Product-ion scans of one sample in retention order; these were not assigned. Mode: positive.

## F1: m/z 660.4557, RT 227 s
{185.1522:100%, 186.1568:17%, 244.0990:11%, 361.0221:11%, 386.2676:11%, 437.1876:19%, 479.1490:11%, 488.2932:12%, 507.2824:15%, 541.2814:12%, 542.8198:11%, 573.2313:14%, 643.4275:24%, 660.4511:82%}

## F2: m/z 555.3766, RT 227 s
{139.1516:6%, 171.1355:7%, 177.1075:10%, 185.1535:100%, 186.1564:21%, 209.0816:6%, 229.1783:6%, 285.0061:6%, 317.2287:7%, 342.2141:6%, 491.1870:7%, 518.0141:7%, 553.4026:6%, 555.3842:10%}

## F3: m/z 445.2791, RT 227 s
{173.0778:7%, 199.2061:7%, 242.1068:6%, 259.1025:6%, 271.1834:8%, 287.1427:10%, 303.1790:8%, 309.0955:7%, 316.1263:7%, 358.1010:7%, 442.3139:28%, 443.2447:8%, 443.3239:11%, 445.2755:100%}

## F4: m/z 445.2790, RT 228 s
{115.0781:5%, 165.1560:4%, 236.0567:4%, 253.1145:5%, 297.1345:4%, 299.1001:5%, 335.6772:5%, 361.1695:4%, 403.7145:6%, 417.6533:5%, 434.0815:5%, 442.3126:30%, 443.3195:29%, 445.2749:100%}

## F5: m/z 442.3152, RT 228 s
{166.1294:10%, 173.0742:15%, 185.1523:14%, 186.1570:9%, 196.1002:11%, 252.2318:10%, 268.2589:15%, 342.0263:10%, 387.7711:11%, 415.6586:11%, 425.1586:9%, 439.3096:16%, 440.1949:9%, 442.3098:100%}

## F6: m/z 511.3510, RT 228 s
{133.0853:11%, 133.1074:6%, 163.1136:7%, 177.1156:8%, 185.1531:100%, 186.1544:18%, 193.0906:7%, 240.1638:6%, 293.2635:7%, 300.1543:6%, 317.2242:9%, 321.1177:7%, 443.1474:6%, 508.5630:6%}

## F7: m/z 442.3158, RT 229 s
{175.1319:7%, 185.1505:26%, 186.1517:7%, 223.1308:9%, 234.0795:7%, 248.9585:7%, 268.2615:9%, 301.0932:8%, 348.0898:7%, 383.1176:9%, 392.1813:8%, 424.6544:7%, 439.2074:11%, 442.3120:100%}

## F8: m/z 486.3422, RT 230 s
{185.1531:79%, 186.1539:16%, 257.1065:6%, 261.0799:6%, 280.8785:7%, 331.1708:11%, 335.2765:7%, 342.1223:6%, 346.1875:9%, 467.3200:11%, 468.8239:7%, 480.1258:7%, 484.3506:15%, 486.3378:100%}

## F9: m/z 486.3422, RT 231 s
{136.9745:4%, 185.1532:27%, 186.1593:7%, 217.1024:7%, 272.9203:4%, 302.2389:6%, 343.0728:4%, 345.2919:6%, 384.1955:5%, 390.1030:4%, 467.3229:9%, 468.3229:7%, 484.3526:12%, 486.3382:100%}

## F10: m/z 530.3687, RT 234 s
{244.0804:8%, 265.0464:8%, 291.0966:9%, 293.2296:9%, 302.2331:8%, 309.9115:8%, 311.2217:10%, 321.2391:9%, 337.2545:8%, 383.3332:11%, 415.2263:8%, 425.7171:8%, 488.0912:9%, 530.3633:100%}

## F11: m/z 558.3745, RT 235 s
{141.1758:7%, 150.1148:7%, 185.0967:6%, 215.0858:9%, 228.1183:12%, 272.1451:91%, 273.1472:12%, 274.1777:6%, 352.2275:7%, 497.3568:9%, 555.2932:7%, 555.3984:18%, 556.3923:8%, 558.3699:100%}

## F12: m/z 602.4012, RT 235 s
{127.0387:9%, 199.0901:13%, 228.1187:28%, 239.1616:11%, 273.0781:11%, 316.1707:53%, 317.1758:27%, 394.2888:9%, 423.3322:14%, 467.3463:13%, 523.2051:14%, 599.4200:18%, 600.4247:15%, 602.3970:100%}

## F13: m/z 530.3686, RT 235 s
{84.9263:7%, 104.9014:7%, 209.0112:6%, 215.1835:7%, 241.1386:7%, 287.1305:7%, 295.1174:7%, 358.9944:11%, 373.2097:10%, 383.3215:7%, 498.4170:6%, 528.1837:7%, 528.3039:8%, 530.3651:100%}

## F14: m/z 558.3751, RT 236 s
{156.0392:8%, 184.0947:9%, 199.0941:9%, 228.1188:42%, 272.1452:34%, 274.1514:9%, 328.1685:10%, 389.2112:8%, 497.3536:18%, 498.3499:11%, 555.2983:10%, 555.3536:8%, 555.3868:9%, 558.3730:100%}

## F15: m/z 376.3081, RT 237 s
{194.1375:7%, 226.2149:100%, 227.2152:25%, 231.0739:7%, 245.1764:8%, 255.1249:7%, 270.2387:8%, 273.1406:7%, 290.9982:9%, 307.1393:8%, 315.1577:7%, 317.8913:7%, 319.1368:12%, 374.2323:10%}

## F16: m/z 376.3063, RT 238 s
{96.0888:5%, 109.1033:5%, 161.0512:5%, 194.1350:9%, 226.2157:100%, 227.2204:20%, 234.0766:5%, 301.1589:5%, 317.1998:6%, 319.1418:5%, 329.0702:5%, 352.9564:5%, 374.2294:8%, 376.3052:18%}

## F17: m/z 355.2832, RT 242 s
{103.0525:7%, 139.0765:8%, 161.1420:7%, 186.9943:8%, 196.9848:7%, 245.1138:7%, 276.1320:7%, 283.8146:8%, 348.7062:9%, 352.1936:7%, 353.1367:27%, 353.2428:8%, 353.3001:13%, 355.2805:100%}

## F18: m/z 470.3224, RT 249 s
{228.1197:100%, 229.1218:13%, 467.3448:26%, 468.3459:20%, 470.3191:64%}

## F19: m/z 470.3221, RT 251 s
{171.0609:6%, 228.1203:100%, 229.1225:15%, 299.2560:6%, 335.2633:5%, 467.3415:11%, 468.3458:7%, 470.3195:50%}

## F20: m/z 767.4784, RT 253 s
{199.1671:7%, 283.1515:7%, 288.9243:8%, 294.2362:6%, 353.1639:6%, 390.2565:6%, 413.1230:7%, 457.2056:9%, 618.3060:6%, 691.3895:7%, 699.7513:6%, 734.5638:7%, 764.9523:8%, 767.4758:100%}

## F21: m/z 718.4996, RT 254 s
{176.1000:10%, 199.1684:85%, 200.1717:15%, 201.1719:9%, 219.0371:9%, 265.1604:9%, 397.2467:11%, 547.2393:9%, 567.0967:9%, 599.0628:10%, 615.4733:10%, 701.4482:17%, 703.4710:12%, 718.4913:100%}

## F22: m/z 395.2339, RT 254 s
{96.0868:8%, 119.0712:9%, 155.1381:8%, 195.1401:9%, 199.1637:14%, 200.1682:7%, 256.1892:7%, 269.1751:8%, 279.9721:7%, 308.1728:7%, 318.6974:7%, 373.8484:8%, 393.2118:16%, 395.2301:100%}

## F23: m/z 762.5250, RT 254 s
{109.9782:14%, 163.1163:20%, 199.1678:100%, 217.0914:14%, 232.9816:14%, 243.1922:15%, 305.2096:13%, 337.7996:14%, 440.0864:14%, 467.1363:15%, 499.3018:14%, 745.4963:22%, 746.4982:17%, 762.5248:99%}

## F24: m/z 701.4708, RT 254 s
{177.1124:9%, 199.1679:100%, 267.8868:6%, 331.2439:10%, 372.1815:6%, 375.2669:6%, 547.3091:7%, 611.2097:7%, 633.7830:6%, 684.2487:8%, 697.3963:8%, 698.4120:9%, 699.4161:11%, 701.4619:19%}

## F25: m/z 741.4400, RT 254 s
{132.9859:10%, 133.0873:14%, 168.9091:9%, 199.1678:32%, 200.1686:16%, 241.0955:9%, 243.1891:9%, 349.1974:9%, 507.3525:10%, 679.2546:9%, 680.4430:9%, 713.8310:9%, 739.4291:50%, 741.4383:100%}

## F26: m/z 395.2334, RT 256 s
{155.0933:6%, 161.0965:5%, 177.1102:7%, 199.1247:6%, 199.1690:25%, 218.0218:5%, 219.0958:5%, 259.0737:5%, 271.1573:6%, 311.1073:5%, 315.1928:7%, 392.7207:9%, 393.2128:14%, 395.2305:100%}

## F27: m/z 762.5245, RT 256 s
{133.0847:15%, 199.1681:100%, 200.1722:42%, 200.2018:7%, 305.2133:9%, 310.2093:8%, 316.1724:7%, 367.1553:7%, 715.7565:9%, 745.4921:17%, 746.5001:9%, 747.4997:8%, 759.3699:7%, 762.5184:98%}

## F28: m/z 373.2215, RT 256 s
{133.0822:5%, 145.0974:5%, 174.0641:5%, 198.0880:7%, 199.1696:17%, 315.1858:5%, 318.6900:6%, 325.0996:5%, 331.1910:7%, 367.1287:5%, 370.2068:8%, 371.1766:14%, 371.2776:9%, 373.2191:100%}

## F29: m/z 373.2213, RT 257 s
{177.1093:4%, 183.0741:4%, 197.0824:4%, 199.1049:4%, 199.1700:17%, 200.1722:5%, 276.9361:4%, 296.6885:4%, 311.9924:5%, 314.8429:4%, 370.2134:4%, 370.7108:10%, 371.2066:13%, 373.2181:100%}

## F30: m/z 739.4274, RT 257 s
{219.1740:18%, 305.2131:12%, 437.2511:9%, 541.2402:12%, 542.2480:10%, 626.2236:9%, 636.3047:9%, 672.9296:10%, 694.2957:9%, 695.3880:18%, 712.7773:8%, 736.4848:12%, 737.5066:9%, 739.4216:100%}

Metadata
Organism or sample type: Cyanobacteria
Mass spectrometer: maXis
Preparation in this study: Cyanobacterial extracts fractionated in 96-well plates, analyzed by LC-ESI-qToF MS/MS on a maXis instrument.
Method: LC-ESI-qToF MS/MS, maXis
Study: Cyanobacteria
